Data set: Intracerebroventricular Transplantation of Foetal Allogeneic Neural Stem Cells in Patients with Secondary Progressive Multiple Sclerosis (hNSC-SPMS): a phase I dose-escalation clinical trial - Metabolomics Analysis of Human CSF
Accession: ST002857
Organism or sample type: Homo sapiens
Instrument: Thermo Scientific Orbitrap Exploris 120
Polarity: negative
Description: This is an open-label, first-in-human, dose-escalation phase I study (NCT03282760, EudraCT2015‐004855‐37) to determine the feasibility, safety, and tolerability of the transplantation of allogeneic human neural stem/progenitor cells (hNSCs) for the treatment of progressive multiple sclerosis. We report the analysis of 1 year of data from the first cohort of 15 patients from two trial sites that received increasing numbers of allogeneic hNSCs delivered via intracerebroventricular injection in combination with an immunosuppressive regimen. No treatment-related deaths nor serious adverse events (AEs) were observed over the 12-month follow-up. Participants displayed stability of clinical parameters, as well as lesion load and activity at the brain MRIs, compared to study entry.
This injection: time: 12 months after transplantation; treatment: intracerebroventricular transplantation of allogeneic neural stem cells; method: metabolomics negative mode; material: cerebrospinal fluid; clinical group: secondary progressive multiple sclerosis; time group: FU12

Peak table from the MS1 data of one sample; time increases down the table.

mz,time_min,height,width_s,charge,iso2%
871.6903,2.23,1.3e5,3,-,-
171.8318,2.23,1.3e5,2,-,-
581.3657,2.23,1.2e5,2,-,-
215.0328,2.23,1.2e5,4,-,-
348.2032,2.23,1.1e5,3,-,-
393.2959,2.23,1.0e5,3,-,-
685.1154,2.23,9.6e4,2,-,-
731.0665,2.23,8.3e4,1,-,-
375.0420,2.23,1.0e6,1,-,-
225.0076,2.23,9.3e5,2,-,-
136.8917,2.23,8.0e5,5,-,-
240.0229,2.23,7.7e5,1,-,-
405.2858,2.23,6.8e5,2,1,-
315.2541,2.23,3.8e5,1,-,-
381.2411,2.23,2.3e5,1,-,-
226.0072,2.23,2.0e5,2,-,-
116.9725,2.23,1.8e5,2,-,-
339.2359,2.23,1.0e5,2,-,-
137.8919,2.23,7.9e4,2,-,-
259.1191,2.24,8.9e5,1,-,-
563.3806,2.24,8.3e5,1,-,-
83.0502,2.24,7.1e5,1,-,-
319.1403,2.24,6.4e5,1,-,-
895.1547,2.24,5.4e5,5,-,-
428.8737,2.24,4.1e5,1,-,-
449.0977,2.24,3.1e5,1,-,-
804.1060,2.24,3.1e5,3,-,-
325.1637,2.24,2.6e5,2,-,-
385.0816,2.24,1.7e5,1,-,-
806.1043,2.24,1.3e5,4,-,-
155.8742,2.24,1.3e5,4,-,-
953.1221,2.24,1.1e5,3,-,-
115.0037,2.24,1.0e5,1,-,-
226.9869,2.24,1.1e6,1,-,-
389.0767,2.24,9.8e5,1,-,-
183.1390,2.24,5.8e5,1,-,-
525.2013,2.24,2.9e5,3,-,-
161.9136,2.24,2.4e5,5,-,-
174.8872,2.24,1.5e5,3,-,-
857.0928,2.24,1.5e5,2,-,-
647.1279,2.24,1.3e5,2,-,-
157.0871,2.24,8.7e4,1,-,-
580.3619,2.25,4.7e5,4,-,-
451.0227,2.25,3.4e5,2,-,-
409.1364,2.25,1.8e5,1,-,-
577.0494,2.25,1.7e5,1,-,-
113.0244,2.25,8.0e4,1,-,-
377.0215,2.25,5.9e5,2,-,-
317.0549,2.26,8.6e5,1,-,-
125.8991,2.26,3.5e5,4,-,-
374.0443,2.26,1.5e6,2,-,-
301.0411,2.26,1.0e6,1,-,-
123.9021,2.26,8.3e5,12,-,-
248.0799,2.26,4.8e5,11,-,-
312.1724,2.26,4.8e5,2,-,-
930.1343,2.26,4.2e5,2,-,-
536.3808,2.26,3.8e5,3,-,-
125.9003,2.26,3.6e5,4,-,-
216.8538,2.26,2.4e5,7,-,-
509.3619,2.27,1.3e6,4,1,-
379.2161,2.27,1.2e6,2,-,-
343.1709,2.27,9.9e5,5,-,-
302.9850,2.27,8.1e5,2,-,-
134.8661,2.27,8.0e5,11,-,-
528.0704,2.27,7.2e5,2,1,-
136.8632,2.27,7.1e5,4,-,-
339.1999,2.27,6.7e5,11,-,-
448.0637,2.27,6.2e5,2,-,-
931.1315,2.27,5.1e5,2,1,-
645.1306,2.27,4.7e5,2,-,-
326.1878,2.27,4.0e5,2,-,-
446.2419,2.27,3.4e5,4,-,-
403.2703,2.27,2.8e5,2,-,-
134.8648,2.27,1.4e6,33,-,-
803.1059,2.27,6.3e5,5,-,-
426.1874,2.27,4.3e5,8,-,-
533.3519,2.27,3.9e5,7,-,-
275.0364,2.27,3.9e5,7,-,-
223.7983,2.28,2.2e5,2,-,-
471.0796,2.28,1.3e6,1,-,-
453.0907,2.28,1.1e6,1,-,-
432.0822,2.28,6.9e5,1,-,-
689.2888,2.28,4.8e5,1,-,-
479.1083,2.28,4.1e5,1,-,-
503.0690,2.28,4.1e5,1,-,-
525.0414,2.28,2.7e5,2,-,-
94.9251,2.28,1.8e5,9,-,-
84.9512,2.28,1.7e5,2,-,-
507.0123,2.28,9.1e5,1,-,-
743.1392,2.28,9.0e5,1,-,-
581.1040,2.28,8.1e5,2,-,-
744.1398,2.28,7.5e5,1,-,-
509.0097,2.28,5.5e5,1,-,-
531.1011,2.28,4.6e5,1,-,-
525.2013,2.28,3.9e5,8,-,-
493.1239,2.28,3.4e5,1,-,-
166.9937,2.28,3.2e5,10,-,-
561.0181,2.28,2.3e5,1,-,-
511.0066,2.28,1.7e5,2,-,-
165.0193,2.28,1.2e5,1,-,-
575.0702,2.29,4.5e5,4,-,-
929.1327,2.29,3.1e5,9,-,-
138.8601,2.29,2.0e5,2,-,-
201.9061,2.29,1.8e5,5,-,-
523.0620,2.29,9.3e5,1,1,33
595.1016,2.29,7.8e5,2,1,23
271.2279,2.29,6.9e5,2,-,-
65.0145,2.29,6.9e5,1,-,-
136.8632,2.29,6.0e5,3,-,-
282.9951,2.29,4.9e5,2,-,-
505.0518,2.29,4.7e5,1,-,-
311.0630,2.29,2.9e5,2,-,-
180.0336,2.29,1.7e5,3,-,-
387.0972,2.30,1.2e6,1,-,-
463.0954,2.30,8.2e5,2,1,28
301.0059,2.30,7.6e5,1,-,-
357.0138,2.30,7.2e5,1,1,-
526.0909,2.30,6.9e5,1,-,-
242.0385,2.30,4.8e5,1,-,-
167.0201,2.30,3.9e5,1,-,-
376.0740,2.30,3.7e5,1,-,-
619.2835,2.30,3.6e5,1,-,-
118.0159,2.30,1.4e5,4,-,-
317.0723,2.30,8.8e5,1,-,-
126.9647,2.30,6.7e5,29,-,-
376.0959,2.30,4.4e5,1,-,-
66.0098,2.30,1.5e5,2,-,-
655.0687,2.30,1.4e5,2,-,-
617.1015,2.31,1.8e5,2,-,-
161.9136,2.31,1.8e5,7,-,-
248.5818,2.31,1.5e5,3,-,-
746.1181,2.31,1.4e5,2,-,-
462.1160,2.31,1.2e5,5,-,-
291.2000,2.31,8.6e4,2,-,-
662.0559,2.31,7.6e5,1,1,-
391.0195,2.31,2.4e5,2,-,-
559.0390,2.31,1.9e5,1,-,-
352.2063,2.31,1.5e5,2,-,-
715.1260,2.31,1.5e5,2,-,-
586.9876,2.31,1.4e5,1,-,-
954.1229,2.31,1.1e5,4,-,-
561.0357,2.31,1.0e5,2,-,-
571.1118,2.31,8.8e4,5,-,-
729.1415,2.32,7.8e5,2,1,34
595.1196,2.32,7.8e5,2,1,21
463.0589,2.32,7.7e5,2,1,25
593.1223,2.32,4.6e5,3,1,-
732.1390,2.32,2.3e5,2,-,-
946.1824,2.32,2.0e5,5,1,30
392.3171,2.32,1.7e5,6,-,-
713.0144,2.32,1.6e5,1,-,-
702.5965,2.32,1.5e5,2,-,-
523.0799,2.32,1.5e5,2,-,-
613.0755,2.32,1.2e5,2,-,-
705.0971,2.32,3.9e5,3,-,-
269.2122,2.32,3.7e5,2,-,-
377.0388,2.32,3.1e5,1,-,-
283.0495,2.32,2.9e5,2,-,-
745.1183,2.32,1.2e5,2,-,-
344.1748,2.32,1.1e5,5,-,-
539.3263,2.32,8.9e4,5,-,-
545.2639,2.32,8.8e4,2,-,-
527.4502,2.32,7.3e4,1,-,-
366.1635,2.32,1.7e5,3,-,-
256.2364,2.32,1.5e5,4,-,-
146.0346,2.32,8.1e4,4,-,-
158.9391,2.33,9.0e5,3,-,-
445.0847,2.33,8.8e5,1,1,-
463.0954,2.33,6.7e5,1,-,-
526.0910,2.33,6.4e5,1,1,-
707.0942,2.33,2.8e5,2,1,32
197.1547,2.33,2.4e5,2,-,-
426.1884,2.33,2.2e5,2,-,-
471.2640,2.33,2.1e5,7,-,-
503.0661,2.33,2.0e5,1,-,-
277.0334,2.33,1.7e5,3,-,-
732.1161,2.33,1.3e5,2,1,-
387.2934,2.33,8.3e4,2,-,-
669.1207,2.33,4.4e5,3,-,-
221.1215,2.33,3.6e5,4,-,-
943.1843,2.33,3.2e5,4,1,95
670.1211,2.33,3.1e5,2,1,27
706.0976,2.33,2.7e5,2,-,-
429.3010,2.33,2.6e5,1,-,-
333.1381,2.33,2.6e5,2,-,-
253.0753,2.33,2.3e5,1,-,-
653.0479,2.33,2.0e5,1,-,-
358.9932,2.33,1.6e5,2,-,-
393.1591,2.33,1.5e5,2,-,-
655.0450,2.33,1.3e5,2,-,-
393.2960,2.33,1.2e5,3,-,-
135.8948,2.33,1.2e5,4,-,-
405.2859,2.33,1.1e5,2,-,-
156.9124,2.33,1.1e5,5,-,-
403.3248,2.33,9.8e4,5,-,-
160.0377,2.33,9.7e4,4,-,-
171.1027,2.33,9.2e4,4,-,-
537.3836,2.33,8.1e4,4,-,-
561.0181,2.34,2.7e5,1,-,-
525.0415,2.34,1.9e5,2,-,-
403.2704,2.34,1.3e5,3,-,-
956.1511,2.34,8.7e4,4,-,-
897.1523,2.34,7.5e4,2,-,-
114.9493,2.34,6.6e4,2,-,-
329.2883,2.34,1.9e5,7,-,-
353.1997,2.34,1.1e5,4,-,-
284.2676,2.34,9.3e4,4,-,-
509.0645,2.35,1.3e6,1,1,-
118.9269,2.35,8.2e5,7,-,-
333.2284,2.35,8.2e5,1,-,-
507.0308,2.35,6.0e5,1,-,-
512.0391,2.35,2.9e5,1,-,-
418.3441,2.35,1.8e5,5,-,-
659.0273,2.35,1.7e5,3,-,-
135.9710,2.35,1.7e5,7,-,-
489.0135,2.35,1.7e5,1,-,-
660.0277,2.35,1.4e5,1,-,-
366.1677,2.35,1.2e5,1,-,-
527.2536,2.35,1.2e5,5,-,-
215.0328,2.35,1.2e5,6,-,-
559.2075,2.35,9.4e4,1,-,-
381.2599,2.35,8.3e4,2,-,-
413.0154,2.35,8.4e5,1,-,-
436.0410,2.35,7.3e5,2,1,-
357.0133,2.35,5.3e5,1,-,-
377.0387,2.35,4.2e5,1,-,-
437.1278,2.35,3.6e5,1,-,-
450.0978,2.35,3.3e5,1,-,-
451.0941,2.35,3.2e5,1,-,-
282.9951,2.35,2.9e5,1,-,-
896.1542,2.35,1.9e5,4,-,-
435.0090,2.35,1.7e5,2,-,-
397.2544,2.35,1.2e5,5,-,-
581.0494,2.35,1.1e5,5,-,-
95.9523,2.35,9.7e4,5,-,-
355.2490,2.36,1.3e5,2,-,-
163.0401,2.36,1.2e5,4,-,-
805.1048,2.36,1.1e5,4,-,-
156.9447,2.36,9.4e4,4,-,-
300.0847,2.36,8.5e4,1,-,-
403.1381,2.36,8.0e4,4,-,-
389.0403,2.36,6.8e5,1,1,17
515.0670,2.36,6.0e5,1,1,53
82.9541,2.36,3.7e5,8,-,-
441.0658,2.36,2.5e5,3,-,-
426.1874,2.36,2.0e5,4,-,-
497.0929,2.36,1.4e5,5,-,-
542.0859,2.36,1.4e5,2,-,-
821.1162,2.36,1.3e5,1,-,-
440.0687,2.36,1.1e5,2,-,-
933.1295,2.36,1.1e5,4,-,-
237.0440,2.36,1.1e5,1,-,-
224.8035,2.36,9.9e4,4,-,-
653.4590,2.36,9.7e4,3,-,-
521.2195,2.36,9.4e4,4,-,-
367.2696,2.36,9.1e4,3,-,-
155.8742,2.36,8.4e4,3,-,-
291.2002,2.36,7.4e4,2,-,-
343.1710,2.37,9.0e5,6,-,-
515.4502,2.37,8.5e5,1,1,-
806.1347,2.37,4.2e5,2,1,50
587.3393,2.37,4.1e5,7,1,-
593.4275,2.37,1.8e5,2,-,-
803.1601,2.37,1.8e5,2,1,54
267.1579,2.37,1.7e5,2,-,-
391.2889,2.37,1.3e5,5,-,-
391.1253,2.37,1.0e5,3,-,-
261.9846,2.37,7.5e4,2,-,-
345.1677,2.37,6.6e4,1,-,-
559.0387,2.37,7.1e5,1,1,54
586.0578,2.37,2.7e5,1,-,-
297.2435,2.37,2.5e5,2,-,-
649.1253,2.37,1.1e5,1,-,-
313.2385,2.37,8.6e4,1,-,-
368.2655,2.37,3.3e5,8,-,-
493.0333,2.37,1.4e5,2,-,-
445.1124,2.37,1.2e5,4,-,-
366.1633,2.37,7.6e4,1,-,-
158.9391,2.38,1.3e6,3,-,-
599.0603,2.38,1.3e6,1,1,33
645.1304,2.38,6.8e5,3,1,60
662.0560,2.38,4.9e5,1,-,-
669.1750,2.38,2.7e5,4,-,-
519.1036,2.38,7.3e5,3,1,-
419.3017,2.38,3.1e5,2,-,-
672.1491,2.38,2.0e5,4,-,-
169.8338,2.38,1.7e5,5,-,-
199.1703,2.38,1.2e5,3,-,-
469.2924,2.39,1.8e5,10,-,-
650.0895,2.39,1.5e5,3,-,-
450.0929,2.39,1.2e6,1,1,22
118.9269,2.39,1.2e6,9,-,-
211.0464,2.39,1.1e6,1,-,-
247.0439,2.39,8.8e5,1,-,-
136.8632,2.39,5.6e5,5,-,-
282.9952,2.39,3.6e5,2,-,-
87.0088,2.39,2.8e5,18,-,-
150.9888,2.39,2.5e5,2,-,-
477.1284,2.39,2.5e5,1,-,-
585.5285,2.39,2.3e5,2,-,-
103.0401,2.39,2.2e5,5,-,-
677.5495,2.39,2.1e5,2,-,-
721.1280,2.39,1.7e5,1,-,-
379.2164,2.39,1.5e5,1,-,-
115.0401,2.39,1.4e5,2,-,-
551.3623,2.39,1.1e5,5,-,-
311.1687,2.40,1.2e6,33,-,-
74.9908,2.40,9.6e5,1,-,-
169.0344,2.40,9.4e5,1,-,-
359.0475,2.40,8.5e5,1,-,-
300.0258,2.40,6.0e5,3,-,-
533.3519,2.40,4.4e5,3,-,-
467.2321,2.40,3.3e5,2,-,-
670.1753,2.40,2.7e5,3,-,-
277.0514,2.40,2.0e5,2,-,-
129.0558,2.40,1.9e5,3,-,-
474.3880,2.40,1.8e5,2,-,-
167.0200,2.40,1.7e5,2,-,-
393.1044,2.40,1.5e5,2,-,-
147.9589,2.40,1.2e5,7,-,-
466.3100,2.40,1.2e5,2,-,-
594.3756,2.40,1.2e5,6,-,-
128.0353,2.40,1.1e5,3,-,-
444.2455,2.40,7.0e5,7,-,-
595.1018,2.40,6.2e5,2,1,30
265.1480,2.40,5.1e5,10,-,-
441.2629,2.40,3.3e5,4,-,-
821.1167,2.40,2.7e5,2,-,-
589.3360,2.40,2.7e5,3,-,-
677.4489,2.40,1.5e5,5,-,-
779.5168,2.40,1.3e5,7,-,-
381.1955,2.40,1.2e5,6,-,-
407.2569,2.41,1.5e6,1,1,26
858.0940,2.41,2.2e5,2,-,-
588.3409,2.41,1.9e5,1,-,-
860.0911,2.41,1.8e5,1,-,-
613.0752,2.41,1.5e5,2,-,-
503.0651,2.41,1.4e6,1,1,-
523.1164,2.41,1.3e6,1,1,-
228.9661,2.41,1.2e6,1,-,-
445.0847,2.41,8.9e5,1,1,18
509.1007,2.41,8.5e5,1,-,-
302.0049,2.41,6.2e5,1,-,-
305.9637,2.42,5.2e5,1,-,-
525.0765,2.42,4.0e5,1,-,-
581.1039,2.42,1.4e6,1,1,34
585.0988,2.42,1.4e6,1,1,-
531.0464,2.42,1.0e6,1,1,-
539.0934,2.42,9.7e5,2,1,32
662.0557,2.42,7.7e5,2,-,-
453.0366,2.42,6.1e5,1,-,-
495.0487,2.42,4.8e5,2,-,-
232.9246,2.42,3.7e5,1,-,-
467.0538,2.42,3.2e5,2,-,-
653.0864,2.42,2.4e5,1,-,-
527.2529,2.42,1.9e5,3,-,-
269.2122,2.42,1.6e5,2,-,-
387.0608,2.43,8.1e5,1,-,-
136.8632,2.43,6.4e5,11,-,-
466.0890,2.43,4.5e5,2,-,-
649.0890,2.43,3.8e5,1,-,-
584.0286,2.43,1.4e5,2,-,-
293.1792,2.43,1.3e5,2,-,-
743.1938,2.43,1.1e6,3,-,-
744.1942,2.43,8.5e5,3,-,-
92.0216,2.43,8.4e5,2,-,-
78.9189,2.43,6.2e5,11,-,-
469.2828,2.43,4.1e5,2,-,-
781.0951,2.43,2.5e5,3,-,-
408.2686,2.43,2.3e5,4,-,-
583.0287,2.43,2.2e5,4,-,-
112.9993,2.43,1.6e5,6,-,-
74.9908,2.44,1.1e6,1,-,-
168.0373,2.44,9.0e5,2,-,-
298.0508,2.44,8.3e5,2,-,-
317.0723,2.44,7.3e5,2,-,-
93.0189,2.44,6.9e5,1,-,-
745.1915,2.44,6.6e5,3,-,-
505.0514,2.44,5.6e5,1,-,-
299.0988,2.44,4.6e5,3,-,-
321.0627,2.44,4.1e5,2,-,-
408.2603,2.44,3.8e5,2,-,-
726.1783,2.44,2.5e5,3,-,-
785.0537,2.44,2.4e5,2,-,-
727.1796,2.44,2.1e5,3,-,-
173.0251,2.44,2.1e5,2,-,-
953.1224,2.44,2.0e5,4,-,-
787.0511,2.44,2.0e5,2,-,-
285.0652,2.44,1.8e5,2,-,-
156.9446,2.44,1.6e5,3,-,-
250.1448,2.44,7.6e5,1,-,-
226.0616,2.44,6.4e5,2,-,-
227.0587,2.44,4.9e5,2,-,-
300.0258,2.44,4.6e5,1,-,-
211.0463,2.44,3.7e5,2,-,-
93.0013,2.44,3.2e5,5,-,-
663.0567,2.44,3.0e5,2,-,-
243.0533,2.44,3.0e5,2,-,-
664.0535,2.44,3.0e5,2,-,-
94.9808,2.44,2.6e5,2,-,-
